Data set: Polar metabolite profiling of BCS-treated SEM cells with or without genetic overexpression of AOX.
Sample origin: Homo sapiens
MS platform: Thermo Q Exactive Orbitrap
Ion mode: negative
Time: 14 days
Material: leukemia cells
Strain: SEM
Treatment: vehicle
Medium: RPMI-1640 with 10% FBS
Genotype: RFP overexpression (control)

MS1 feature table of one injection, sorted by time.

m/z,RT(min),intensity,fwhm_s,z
350.055,8.21,2.4e5,9,-
352.070,8.21,2.3e5,9,-
313.023,8.21,2.2e5,6,-
227.007,8.21,2.0e5,9,-
262.062,8.21,1.7e5,7,-
239.003,8.21,1.6e5,10,-
321.064,8.21,1.5e5,6,-
317.994,8.21,1.4e5,12,-
317.015,8.21,1.3e5,6,-
189.040,8.21,1.3e5,12,-
349.058,8.21,1.2e5,9,-
403.556,8.21,1.1e5,13,-
192.988,8.21,9.4e4,7,-
664.986,8.21,9.2e4,9,-
638.999,8.21,7.1e4,6,-
297.153,8.21,7.0e4,6,-
345.068,8.21,6.6e4,6,-
198.986,8.21,6.5e4,10,-
324.063,8.21,5.8e4,6,-
326.073,8.23,1.1e5,6,-
589.031,8.23,8.0e4,6,-
369.067,8.23,5.8e4,12,-
71.014,8.23,7.4e5,6,-
352.056,8.23,2.5e5,10,-
808.123,8.23,2.5e5,12,-
100.012,8.23,2.1e5,19,-
567.049,8.23,2.0e5,7,-
217.048,8.23,1.4e5,9,-
643.005,8.23,1.4e5,7,1
319.995,8.23,1.1e5,9,-
303.002,8.23,8.3e4,6,-
243.009,8.23,8.0e4,15,-
435.054,8.23,6.9e4,4,-
534.023,8.23,6.7e4,12,-
338.973,8.23,6.4e4,9,-
512.041,8.23,5.7e4,7,-
325.095,8.23,5.5e4,7,-
316.991,8.25,9.5e5,10,-
88.040,8.26,1.1e6,9,-
281.051,8.26,6.6e5,7,-
244.023,8.26,4.0e5,18,-
94.925,8.26,2.1e5,15,-
185.969,8.26,1.7e5,10,-
86.025,8.26,1.5e5,12,-
342.980,8.26,1.5e5,10,-
318.986,8.26,1.1e5,7,-
161.026,8.26,1.0e5,9,-
315.057,8.26,9.1e4,6,-
660.980,8.26,7.5e4,7,-
316.036,8.26,7.1e4,15,-
405.007,8.26,6.4e4,6,-
290.041,8.26,6.3e4,6,-
389.067,8.26,5.9e4,6,-
247.004,8.26,5.7e4,4,-
511.009,8.26,5.5e4,7,-
556.007,8.26,5.4e4,6,-
318.064,8.28,1.7e5,7,-
334.062,8.28,1.6e5,6,-
333.062,8.28,1.3e5,7,-
362.056,8.28,1.2e5,9,-
112.988,8.28,1.0e6,23,-
257.981,8.28,8.9e5,3,-
380.064,8.28,6.5e5,3,-
334.059,8.28,4.8e5,9,-
586.992,8.28,4.6e5,4,-
362.993,8.28,3.2e5,4,-
259.984,8.28,3.1e5,4,-
330.047,8.28,2.9e5,4,-
260.992,8.28,1.6e5,4,-
426.937,8.28,1.4e5,4,-
273.073,8.28,1.3e5,7,-
383.064,8.28,1.3e5,9,-
361.058,8.28,1.3e5,9,-
302.052,8.28,1.3e5,6,-
229.959,8.28,1.2e5,10,-
277.056,8.28,1.2e5,10,-
122.991,8.28,1.2e5,6,-
274.056,8.28,9.6e4,4,-
137.024,8.28,9.3e4,6,-
305.052,8.28,8.9e4,10,-
351.073,8.28,8.8e4,9,-
273.025,8.28,7.6e4,4,-
350.976,8.28,7.1e4,4,-
343.052,8.30,1.0e5,12,-
305.032,8.30,5.4e4,6,-
309.046,8.31,1.0e6,12,1
289.037,8.31,8.1e5,6,-
145.062,8.31,7.6e5,6,-
118.051,8.31,4.7e5,13,-
124.988,8.31,4.4e5,16,-
351.038,8.31,3.7e5,10,-
323.043,8.31,3.6e5,6,-
362.054,8.31,3.4e5,36,-
179.056,8.31,3.3e5,10,-
382.063,8.31,2.8e5,18,-
226.985,8.31,2.3e5,15,-
246.057,8.31,2.3e5,13,-
245.007,8.31,2.0e5,9,-
288.041,8.31,1.7e5,6,-
152.996,8.31,1.7e5,19,-
